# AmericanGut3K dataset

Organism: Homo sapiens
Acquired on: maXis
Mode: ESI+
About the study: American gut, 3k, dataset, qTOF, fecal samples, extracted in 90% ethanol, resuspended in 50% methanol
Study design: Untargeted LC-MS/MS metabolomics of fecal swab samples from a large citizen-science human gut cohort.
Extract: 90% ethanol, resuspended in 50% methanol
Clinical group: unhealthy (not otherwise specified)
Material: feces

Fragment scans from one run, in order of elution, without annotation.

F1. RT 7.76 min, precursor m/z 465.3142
81.0677(0.090), 133.0580(0.064), 133.0840(0.069), 163.1133(0.059), 166.0819(0.093), 167.0947(0.074), 177.1119(0.072), 183.1626(0.069), 194.0615(0.133), 195.0475(0.066), 207.1112(0.104), 231.9772(0.077), 250.2218(0.061), 263.2666(0.064), 273.2575(0.077), 288.2598(0.082), 299.0623(0.074), 308.2360(0.112), 309.1830(0.072), 345.2733(0.104), 405.2532(0.066), 405.2942(0.157), 421.3491(0.098), 444.3512(0.072), 446.3313(0.101), 462.3766(0.069), 463.3655(0.104), 465.3141(1.000)

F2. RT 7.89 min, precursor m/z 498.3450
89.0569(0.340), 133.0836(0.277), 134.0862(0.065), 155.0962(0.050), 177.1099(0.208), 221.1356(0.065), 311.2928(1.000), 312.2981(0.244), 313.3003(0.092), 495.3217(0.248), 495.8255(0.132), 496.3231(0.060), 496.8286(0.063), 498.3512(0.107)

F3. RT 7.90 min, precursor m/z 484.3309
89.0582(0.117), 133.0833(0.139), 166.0912(0.061), 171.1366(0.075), 267.2675(0.114), 311.2536(0.068), 311.2921(1.000), 312.2982(0.307), 466.2390(0.046), 481.2621(0.056), 481.3051(0.042), 481.3371(0.042), 481.8683(0.044), 482.3632(0.043)

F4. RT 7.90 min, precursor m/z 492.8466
89.0575(0.224), 133.0834(0.211), 155.0965(0.044), 177.1089(0.171), 227.1990(0.059), 311.2923(1.000), 312.2946(0.185)

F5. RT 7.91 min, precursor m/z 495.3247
89.0575(0.176), 133.0840(0.285), 155.0996(0.044), 177.1097(0.148), 221.1391(0.070), 265.1634(0.035), 311.2929(0.864), 312.2985(0.219), 495.3226(1.000)

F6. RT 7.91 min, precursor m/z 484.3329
89.0568(0.074), 95.0836(0.064), 97.0983(0.118), 133.0822(0.070), 144.0761(0.060), 177.1139(0.065), 227.1974(0.042), 232.1260(0.046), 267.2746(0.059), 311.2942(1.000), 312.2961(0.319), 340.2067(0.051), 377.2177(0.072), 481.3389(0.089), 482.3448(0.068), 482.4056(0.041)

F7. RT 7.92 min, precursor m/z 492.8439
89.0589(0.138), 133.0837(0.224), 311.2933(1.000), 312.2929(0.099)

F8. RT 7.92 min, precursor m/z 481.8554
89.0577(0.070), 95.0836(0.052), 97.0978(0.050), 115.0419(0.048), 133.0838(0.113), 166.0868(0.065), 171.1407(0.066), 177.1136(0.087), 210.1206(0.062), 267.0256(0.043), 267.2696(0.066), 311.2941(1.000), 312.2968(0.335), 351.2002(0.053), 377.2142(0.048), 463.3936(0.116), 479.3458(0.058), 480.2976(0.123)

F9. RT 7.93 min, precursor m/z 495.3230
89.0573(0.161), 133.0834(0.152), 177.1093(0.097), 199.1214(0.041), 267.2694(0.034), 311.2930(0.730), 312.3007(0.143), 495.3236(1.000)

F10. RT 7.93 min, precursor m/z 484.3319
133.0825(0.050), 311.2937(1.000), 312.2941(0.239), 313.2974(0.049), 464.4028(0.045), 481.3561(0.044)

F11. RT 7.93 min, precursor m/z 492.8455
80.0526(0.056), 89.0563(0.117), 133.0829(0.279), 177.1093(0.120), 199.1306(0.041), 221.1325(0.044), 311.2950(1.000), 312.2949(0.195)

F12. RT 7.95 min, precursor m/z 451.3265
80.0528(0.080), 87.0401(0.062), 89.0575(0.174), 98.9817(0.059), 133.0834(0.192), 155.0922(0.042), 171.1378(0.069), 175.0961(0.041), 177.1111(0.104), 178.1105(0.107), 199.1254(0.043), 227.1966(0.124), 267.2724(0.059), 311.2930(1.000), 312.2990(0.218), 313.2932(0.047), 315.2760(0.043), 365.9662(0.044)

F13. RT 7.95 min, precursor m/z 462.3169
83.0810(0.067), 85.0983(0.073), 89.0553(0.156), 95.0852(0.082), 99.1119(0.050), 102.0705(0.050), 109.1005(0.043), 131.0717(0.050), 133.0845(0.191), 151.0927(0.054), 171.1366(0.086), 177.1147(0.050), 188.1018(0.080), 210.1131(0.047), 221.1398(0.049), 249.2586(0.044), 267.2664(0.085), 289.1299(0.044), 297.2764(0.066), 298.2759(0.062), 311.2943(1.000), 312.2977(0.295), 314.3195(0.049), 325.2397(0.049), 340.2033(0.056), 377.1383(0.050), 383.2975(0.043), 421.2406(0.105)

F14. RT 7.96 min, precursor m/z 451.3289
89.0353(0.042), 89.0557(0.251), 133.0845(0.225), 177.1123(0.097), 227.2004(0.076), 236.2318(0.040), 244.1586(0.040), 265.1631(0.074), 267.2654(0.091), 311.2941(1.000), 312.2980(0.193), 449.1932(0.040)

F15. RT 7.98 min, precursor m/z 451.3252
79.0506(0.043), 89.0574(0.181), 93.9751(0.043), 133.0848(0.135), 146.0951(0.045), 177.1151(0.098), 178.1166(0.073), 221.1427(0.062), 265.1681(0.132), 310.7863(0.046), 311.2935(1.000), 312.2943(0.214), 443.0090(0.042)

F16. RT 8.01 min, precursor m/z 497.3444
133.0830(0.022), 162.1126(0.025), 166.0301(0.021), 175.1288(0.020), 200.0169(0.020), 202.9917(0.011), 211.1282(0.019), 219.0145(0.018), 259.2326(0.028), 281.1260(0.020), 311.2539(0.012), 311.2818(0.012), 311.3079(0.019), 333.1685(0.016), 336.3612(0.011), 382.3384(0.014), 433.3550(0.016), 470.4200(0.012), 494.5654(0.054), 495.3312(0.063), 495.5490(0.044), 495.8375(0.012), 497.3458(1.000)

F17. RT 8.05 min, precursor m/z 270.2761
83.0836(0.085), 84.0771(0.053), 95.0828(0.051), 268.0919(0.053), 270.2774(1.000)

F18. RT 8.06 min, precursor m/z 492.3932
89.0566(0.114), 103.0341(0.042), 104.0428(0.058), 121.0818(0.066), 126.1289(0.044), 155.0093(0.044), 162.9891(0.072), 163.0948(0.052), 166.0848(0.080), 183.0690(0.046), 191.0983(0.078), 201.1616(0.050), 227.1981(0.060), 240.2754(0.066), 241.2733(0.080), 257.0518(0.084), 283.2637(0.169), 298.2590(0.141), 310.9172(0.042), 311.2933(1.000), 312.2976(0.349), 313.2992(0.052), 339.3149(0.050), 346.2693(0.050), 355.1968(0.042), 362.2611(0.066), 432.3882(0.042), 477.3723(0.046)

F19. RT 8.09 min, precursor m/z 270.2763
83.0786(0.053), 92.9974(0.049), 251.1998(0.066), 251.2376(0.042), 270.2769(1.000)

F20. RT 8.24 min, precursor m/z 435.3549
98.9814(1.000), 99.1127(0.044), 116.9924(0.042), 122.0429(0.071), 135.1190(0.067), 155.0675(0.046), 165.0704(0.065), 173.0179(0.044), 181.9781(0.042), 198.0087(0.067), 198.9838(0.046), 205.1217(0.048), 211.9581(0.061), 214.9824(0.059), 267.1711(0.086), 268.0726(0.057), 269.1739(0.048), 281.0958(0.048), 297.2087(0.046), 311.2922(0.727), 312.2950(0.164), 375.3530(0.059), 379.1665(0.053), 384.3522(0.069), 417.3534(0.181), 423.1936(0.053), 433.1854(0.057), 433.3499(0.122)

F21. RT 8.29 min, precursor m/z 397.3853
95.0817(0.694), 103.0726(0.516), 121.0990(0.532), 126.1341(0.661), 133.0934(0.597), 135.0581(0.419), 137.1378(0.387), 147.1160(0.468), 160.0494(0.516), 161.1307(1.000), 162.1306(0.468), 163.1452(0.387), 173.1277(0.565), 175.1469(0.387), 191.1406(0.371), 192.1121(0.484), 203.1857(0.500), 215.1022(0.403), 215.1779(0.968), 221.2226(0.371), 258.2314(0.387), 297.2489(0.629), 299.2648(0.387), 326.3316(0.500), 335.2126(0.355), 379.3086(0.387), 395.3278(0.597), 395.3627(0.952)

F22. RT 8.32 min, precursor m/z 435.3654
98.9816(1.000), 116.9917(0.096), 194.9938(0.041), 267.1674(0.068), 321.6757(0.041), 426.6592(0.044), 433.1088(0.041), 433.2412(0.069), 433.2988(0.086), 433.3543(0.120), 435.3625(0.113)

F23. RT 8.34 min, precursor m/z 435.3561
83.0840(0.052), 95.0839(0.057), 98.9817(1.000), 111.1183(0.046), 116.9927(0.120), 164.9825(0.043), 180.9751(0.074), 190.1294(0.041), 197.0146(0.041), 213.0062(0.115), 228.9972(0.067), 243.1231(0.081), 263.1576(0.057), 281.0910(0.050), 282.0974(0.046), 312.2943(0.046), 393.2956(0.054), 415.3600(0.065), 419.3304(0.057), 433.2909(0.159)

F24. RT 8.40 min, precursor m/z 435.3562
98.9819(1.000), 100.9856(0.049), 116.9925(0.174), 118.9994(0.042), 120.0892(0.056), 123.1099(0.068), 184.1857(0.049), 191.1072(0.133), 195.0037(0.044), 195.9983(0.040), 213.0009(0.046), 217.9971(0.040), 227.1794(0.044), 228.9969(0.042), 244.8510(0.042), 267.1697(0.040), 268.0880(0.049), 297.9785(0.074), 359.3645(0.042), 433.2950(0.165), 435.3588(0.104)

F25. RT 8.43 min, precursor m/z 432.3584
98.9825(1.000), 109.0987(0.335), 110.1031(0.071), 115.0529(0.074), 123.0781(0.080), 135.1133(0.094), 137.0581(0.071), 137.1190(0.080), 152.0818(0.125), 164.0810(0.205), 165.0937(0.102), 176.0768(0.088), 182.9890(0.108), 189.0910(0.122), 191.1039(0.503), 197.0051(0.142), 198.9911(0.111), 210.9870(0.185), 214.0027(0.077), 214.9886(0.097), 219.0770(0.145), 267.0964(0.074), 287.1762(0.091), 297.2744(0.077), 321.3376(0.077), 414.3423(0.216), 430.3163(0.074), 430.3781(0.091)

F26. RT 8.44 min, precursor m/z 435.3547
98.9821(1.000), 116.9930(0.073), 213.0053(0.055), 230.9966(0.042), 267.1701(0.073), 433.3020(0.131), 433.3597(0.067)

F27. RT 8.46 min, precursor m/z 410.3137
81.0640(0.060), 95.0820(0.082), 109.0999(0.291), 121.0612(0.062), 121.0988(0.149), 122.0711(0.075), 123.0748(0.137), 127.1080(0.060), 135.1147(0.093), 149.1150(0.067), 150.0669(0.095), 151.0724(0.574), 157.0932(0.080), 164.0808(0.102), 165.0870(0.078), 191.1034(0.297), 192.1159(0.078), 203.1065(0.113), 206.1252(0.060), 215.1085(0.120), 217.8892(0.058), 218.1295(0.208), 287.2370(0.098), 313.2540(0.071), 339.2320(0.078), 391.3922(0.067), 408.7855(0.064), 410.3152(1.000)

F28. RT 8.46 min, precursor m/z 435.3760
85.0985(0.043), 98.9817(1.000), 131.0471(0.041), 196.9758(0.070), 197.0097(0.076), 200.9652(0.040), 210.9877(0.079), 267.1781(0.113), 269.0753(0.041), 404.7388(0.041), 433.2919(0.084), 433.3742(0.094)

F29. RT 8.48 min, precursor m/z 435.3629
98.9822(1.000), 116.9926(0.123), 179.0003(0.091), 192.1087(0.040), 198.9849(0.049), 229.0006(0.049), 267.1704(0.042), 283.0807(0.044), 433.2975(0.145), 433.3602(0.040)

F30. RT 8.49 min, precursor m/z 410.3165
91.0477(0.040), 95.0798(0.066), 109.0938(0.067), 111.1121(0.048), 119.0843(0.044), 121.0985(0.074), 123.1099(0.074), 135.1148(0.088), 149.1267(0.073), 150.0648(0.077), 151.0728(0.313), 161.1286(0.081), 163.1451(0.044), 165.0938(0.094), 174.0883(0.043), 191.1059(0.097), 202.9045(0.038), 203.1002(0.061), 205.1168(0.130), 217.1186(0.071), 218.1270(0.057), 271.2395(0.053), 273.1847(0.044), 274.0220(0.040), 274.1855(0.054), 367.2778(0.048), 393.3229(0.044), 410.3173(1.000)

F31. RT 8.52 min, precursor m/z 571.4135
81.0271(0.079), 87.0416(0.049), 101.0948(0.061), 115.0740(0.050), 115.1102(0.368), 117.0882(0.122), 135.1029(0.046), 173.1515(0.302), 174.1552(0.061), 175.1311(0.074), 185.1325(0.220), 214.1605(0.061), 231.1926(0.069), 243.1756(0.050), 249.2044(0.045), 272.1852(0.042), 289.2355(0.059), 311.2158(0.048), 313.1927(0.045), 351.2202(0.054), 369.2568(0.066), 476.3401(0.043), 569.4003(1.000), 571.4071(0.158)

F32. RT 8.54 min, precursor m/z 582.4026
95.0843(0.060), 97.1016(0.035), 115.0720(0.040), 115.1113(0.114), 116.0656(0.072), 117.0872(0.113), 133.0830(0.118), 141.0881(0.034), 167.0748(0.033), 173.1482(0.060), 175.1311(0.055), 185.1339(0.124), 240.8931(0.047), 243.1644(0.053), 244.1834(0.035), 279.2498(0.041), 283.2717(0.035), 285.2621(0.037), 301.2227(0.076), 311.2940(0.124), 312.2827(0.047), 326.2863(0.042), 398.2926(0.050), 415.2683(0.039), 579.3802(0.081), 580.4357(0.056), 580.4841(0.060), 582.4064(1.000)

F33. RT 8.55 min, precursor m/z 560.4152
86.0560(0.098), 87.0402(0.077), 99.0757(0.048), 108.0709(0.044), 115.0738(0.084), 115.1094(0.483), 116.1094(0.085), 117.0883(0.699), 135.0953(0.078), 136.0978(0.045), 157.1223(0.054), 159.1388(0.078), 164.0672(0.046), 173.1535(0.268), 175.1278(0.271), 186.7872(0.053), 202.1438(0.050), 233.1736(0.192), 273.1794(0.044), 283.2577(0.068), 291.2152(0.069), 292.2366(0.046), 311.2991(0.097), 349.2536(0.066), 465.3421(0.052), 557.3444(0.073), 557.4395(1.000), 558.4425(0.448)

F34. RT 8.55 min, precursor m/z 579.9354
87.0408(0.265), 115.0704(0.206), 115.1129(0.230), 173.1498(0.480), 178.1323(0.181), 179.1036(0.147), 206.1366(0.162), 214.1534(0.319), 227.2000(0.270), 232.2059(0.245), 249.1290(0.142), 255.2241(0.235), 264.2727(0.255), 271.2819(0.196), 283.1907(0.211), 298.7424(0.196), 311.2905(1.000), 313.2010(0.137), 325.3106(0.137), 439.3777(0.216), 463.3779(0.191), 516.4456(0.167), 525.2872(0.152), 560.5047(0.177), 571.4174(0.152), 577.3988(0.186), 577.4568(0.211), 577.5298(0.157)

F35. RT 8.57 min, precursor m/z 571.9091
76.0738(0.151), 81.0276(0.361), 86.9744(0.096), 97.1005(0.132), 99.0766(0.096), 115.0742(0.099), 115.1100(0.469), 117.0874(0.524), 125.1407(0.094), 173.1493(0.445), 174.1515(0.113), 175.1311(0.188), 185.1311(0.276), 210.8080(0.106), 214.1535(0.500), 227.1974(0.236), 231.1942(0.183), 233.1697(0.127), 243.1762(0.233), 251.1825(0.154), 272.1951(0.289), 289.2403(0.183), 307.2451(0.094), 369.2628(0.163), 429.2780(0.101), 445.3065(0.132), 569.4038(1.000), 570.4059(0.562)

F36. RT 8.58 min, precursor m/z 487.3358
85.0982(0.134), 86.0946(0.119), 132.1011(0.077), 151.1458(0.080), 172.0785(0.080), 263.0794(0.357), 266.2860(0.122), 304.3750(0.104), 311.2900(0.071), 313.2743(0.104), 317.1507(0.077), 319.1463(0.402), 320.1536(0.092), 326.2877(0.330), 336.3641(0.158), 343.1950(0.071), 347.8304(0.071), 375.2047(0.307), 376.2132(0.185), 382.3068(0.077), 382.3753(0.107), 383.3601(0.086), 431.2902(0.095), 432.2655(0.080), 445.2991(0.071), 468.0072(0.071), 485.3785(1.000), 487.3336(0.330)

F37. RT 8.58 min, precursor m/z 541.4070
117.0856(0.073), 121.0450(0.064), 138.0966(0.094), 158.1210(0.051), 177.1109(0.060), 195.1188(0.060), 200.1335(0.088), 203.1289(0.062), 244.0882(0.085), 247.2465(0.064), 251.1833(0.056), 282.2904(0.079), 283.2710(0.098), 299.3028(0.051), 311.2938(0.062), 319.1308(0.058), 345.3519(0.051), 373.1048(0.056), 419.3704(0.053), 487.3614(0.060), 491.4261(0.064), 495.4314(0.098), 499.1157(0.053), 504.0308(0.051), 521.4628(0.053), 538.4628(0.073), 538.5356(0.111), 541.4071(1.000)

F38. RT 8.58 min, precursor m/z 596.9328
89.0559(0.192), 95.0557(0.106), 98.9766(0.099), 99.0790(0.179), 101.0609(0.099), 113.0209(0.113), 117.0912(0.411), 215.1704(0.103), 227.1986(1.000), 228.2015(0.136), 235.1755(0.116), 243.1520(0.116), 255.2336(0.106), 264.2707(0.132), 279.2355(0.093), 310.3101(0.367), 311.3123(0.149), 319.2115(0.106), 336.9429(0.106), 345.2225(0.116), 354.3159(0.113), 356.2156(0.113), 439.3815(0.109), 575.3718(0.116), 593.5915(0.166), 594.3730(0.146), 594.6010(0.341), 595.3680(0.487)

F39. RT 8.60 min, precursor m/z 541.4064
87.0417(0.264), 101.0544(0.102), 117.0892(0.092), 133.0669(0.075), 134.1156(0.068), 146.1189(0.112), 186.1276(0.146), 199.1268(0.088), 207.1351(0.092), 242.8185(0.142), 245.1322(0.108), 281.2947(0.078), 282.2962(0.081), 283.2794(0.210), 284.2552(0.081), 284.2845(0.078), 286.9092(0.088), 313.2150(0.115), 356.0637(0.122), 366.7735(0.085), 391.1982(0.075), 392.2603(0.081), 495.3181(0.081), 502.5132(0.105), 525.0165(0.081), 538.5443(0.078), 539.2778(0.112), 541.4044(1.000)

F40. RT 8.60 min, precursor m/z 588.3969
87.0423(0.059), 115.1139(0.056), 117.0895(0.051), 121.1046(0.132), 123.1104(0.059), 173.1192(0.067), 183.1767(0.115), 185.1137(0.054), 227.1978(1.000), 228.2036(0.179), 229.7460(0.056), 235.2430(0.049), 253.0829(0.046), 255.2224(0.116), 275.2058(0.046), 279.2009(0.052), 301.1960(0.046), 345.3471(0.056), 349.2738(0.054), 366.2633(0.066), 387.7805(0.054), 389.3072(0.089), 525.4005(0.047), 525.4417(0.076), 543.3265(0.064), 558.0479(0.047), 585.4290(0.376), 586.4257(0.098)

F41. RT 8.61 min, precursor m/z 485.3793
86.0940(0.102), 116.0508(0.064), 133.0841(0.056), 168.1000(0.058), 172.0753(0.054), 190.8985(0.054), 205.2002(0.072), 213.1817(0.058), 264.0827(0.064), 266.2801(0.050), 268.2571(0.048), 268.2966(0.080), 283.1814(0.062), 283.2363(0.086), 319.1520(0.096), 326.2927(0.288), 327.2316(0.058), 331.0974(0.046), 336.3632(0.048), 337.3641(0.050), 363.3290(0.048), 375.2105(0.126), 382.3697(0.068), 383.3693(0.046), 439.3757(0.080), 483.3020(0.054), 483.3665(0.136), 485.3771(1.000)

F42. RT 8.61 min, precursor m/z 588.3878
81.0273(0.053), 86.0559(0.057), 89.0567(0.101), 101.0967(0.132), 115.1096(0.063), 133.0809(0.076), 156.0898(0.057), 199.1378(0.067), 199.1715(0.129), 200.1727(0.079), 227.1988(1.000), 228.2017(0.257), 244.8328(0.062), 252.2632(0.079), 255.2278(0.101), 258.1501(0.053), 260.0439(0.055), 266.2861(0.072), 312.3062(0.060), 315.2590(0.062), 329.3206(0.058), 345.3487(0.057), 525.4183(0.099), 585.4275(0.163), 585.9003(0.063), 586.4045(0.055), 586.4372(0.055), 588.3794(0.736)

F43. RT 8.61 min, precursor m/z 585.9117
107.0846(0.053), 112.0109(0.055), 117.0578(0.052), 117.0884(0.075), 124.1154(0.045), 131.0668(0.047), 133.0815(0.047), 175.0988(0.057), 183.1759(0.108), 199.1636(0.085), 214.1539(0.055), 227.1986(1.000), 228.2023(0.188), 263.1658(0.043), 272.2329(0.053), 301.1985(0.055), 334.2304(0.042), 337.2222(0.052), 465.3995(0.045), 483.3054(0.042), 568.4796(0.045), 579.4264(0.048), 582.3853(0.093), 582.7419(0.063), 582.9083(0.123), 583.3867(0.077), 583.4316(0.078), 585.9075(0.185)

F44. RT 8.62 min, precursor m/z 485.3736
76.0207(0.046), 86.0907(0.060), 116.0483(0.052), 117.0899(0.072), 131.0834(0.070), 140.1035(0.102), 149.1315(0.058), 159.1125(0.064), 172.0710(0.096), 197.1264(0.042), 223.0765(0.088), 263.0771(0.168), 268.2985(0.294), 270.7573(0.084), 271.2055(0.048), 311.2855(0.052), 319.1124(0.046), 326.2841(0.382), 327.2744(0.064), 375.2018(0.058), 383.3685(0.106), 431.2670(0.132), 431.3078(0.062), 439.8477(0.042), 445.2406(0.078), 483.3277(0.070), 483.3775(0.066), 485.3785(1.000)

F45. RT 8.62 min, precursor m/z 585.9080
87.0415(0.124), 95.0856(0.060), 97.0984(0.066), 115.0742(0.126), 116.0680(0.068), 215.1255(0.108), 225.8215(0.087), 227.0459(0.085), 227.1985(1.000), 228.1986(0.141), 233.1707(0.099), 250.1737(0.079), 279.1913(0.081), 300.9582(0.062), 319.1402(0.058), 327.3109(0.072), 346.3453(0.079), 348.2274(0.075), 353.2137(0.085), 407.2592(0.066), 453.3106(0.062), 464.3080(0.064), 527.3760(0.056), 553.8328(0.060), 582.9107(0.062), 583.4040(0.087), 583.9240(0.081), 585.9104(0.058)

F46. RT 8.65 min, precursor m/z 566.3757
83.0840(0.023), 87.0413(0.058), 89.0564(0.035), 99.1145(0.024), 117.0516(0.061), 117.0886(0.061), 131.0677(0.024), 133.0853(0.033), 175.0968(0.032), 175.1303(0.047), 177.1125(0.031), 199.1312(0.033), 199.1734(0.041), 204.0839(0.023), 221.1372(0.023), 227.1981(0.534), 228.2014(0.097), 233.1706(0.022), 255.2340(0.049), 282.2787(0.071), 283.2690(0.026), 299.3010(0.030), 310.3083(0.124), 311.3043(0.051), 563.3300(0.038), 563.9001(0.049), 564.3950(0.100), 566.3728(1.000)

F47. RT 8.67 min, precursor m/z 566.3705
77.0574(0.034), 87.0463(0.039), 99.0768(0.037), 117.0506(0.046), 117.0852(0.031), 158.0288(0.037), 175.1299(0.061), 199.1671(0.060), 203.1744(0.039), 215.8133(0.036), 227.1972(0.423), 228.1997(0.081), 282.2758(0.189), 283.2812(0.043), 284.2974(0.034), 310.3120(0.180), 311.1784(0.035), 311.2994(0.059), 327.3473(0.032), 328.3426(0.042), 337.2504(0.042), 409.1590(0.032), 548.4971(0.057), 551.4146(0.039), 563.3361(0.065), 563.8987(0.042), 564.3482(0.085), 566.3724(1.000)

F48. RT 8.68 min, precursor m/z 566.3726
77.0578(0.045), 99.0762(0.033), 115.0705(0.030), 117.0895(0.104), 118.0911(0.029), 166.7943(0.045), 196.1119(0.041), 218.2000(0.035), 223.0916(0.032), 227.1967(0.312), 251.1456(0.034), 256.2418(0.032), 265.1577(0.031), 280.2687(0.029), 281.2914(0.041), 282.2783(0.049), 283.2773(0.059), 291.2198(0.030), 308.0199(0.030), 310.3146(0.082), 323.2112(0.033), 324.7421(0.034), 331.2058(0.046), 351.0963(0.031), 518.1621(0.035), 564.3967(0.083), 564.8526(0.071), 566.3732(1.000)

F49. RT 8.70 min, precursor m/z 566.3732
99.0738(0.056), 117.0525(0.130), 117.0906(0.097), 137.1040(0.061), 156.1422(0.061), 166.1212(0.052), 175.1101(0.052), 227.2013(0.232), 228.2018(0.143), 251.1572(0.071), 252.2652(0.054), 255.2006(0.069), 276.1577(0.063), 282.2760(0.336), 283.2835(0.061), 291.2168(0.058), 299.3078(0.052), 301.2157(0.056), 309.3276(0.058), 310.3153(0.288), 463.1681(0.071), 511.1876(0.063), 563.3278(0.078), 563.3814(0.058), 563.8935(0.145), 564.3322(0.102), 564.4081(0.210), 566.3675(1.000)

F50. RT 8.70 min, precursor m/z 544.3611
81.0319(0.098), 87.0392(0.095), 103.0788(0.200), 117.0871(0.182), 119.0849(0.091), 131.0315(0.098), 177.1674(0.135), 183.1695(0.076), 199.1538(0.065), 200.1676(0.076), 206.8569(0.062), 227.1996(0.600), 251.1702(0.105), 255.2335(0.167), 297.9435(0.080), 300.2896(0.069), 387.2929(0.065), 403.3000(0.073), 423.3222(0.076), 462.3049(0.084), 521.9045(0.091), 541.2175(0.084), 541.3896(0.065), 541.4963(0.069), 541.5384(0.113), 542.3426(0.105), 542.3949(0.098), 544.3598(1.000)

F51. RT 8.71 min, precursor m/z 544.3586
81.0293(0.076), 89.0575(0.039), 117.0878(0.069), 149.1301(0.036), 186.1270(0.033), 197.1508(0.058), 215.1458(0.043), 227.1974(0.332), 228.1914(0.058), 229.2008(0.032), 233.1693(0.086), 255.2294(0.050), 312.2968(0.043), 317.6769(0.039), 339.3109(0.039), 360.2523(0.047), 441.2469(0.035), 455.3182(0.033), 467.1933(0.036), 503.1512(0.033), 523.2692(0.037), 541.3732(0.076), 541.4666(0.054), 541.8763(0.050), 542.1236(0.032), 542.3746(0.049), 542.4239(0.051), 544.3578(1.000)
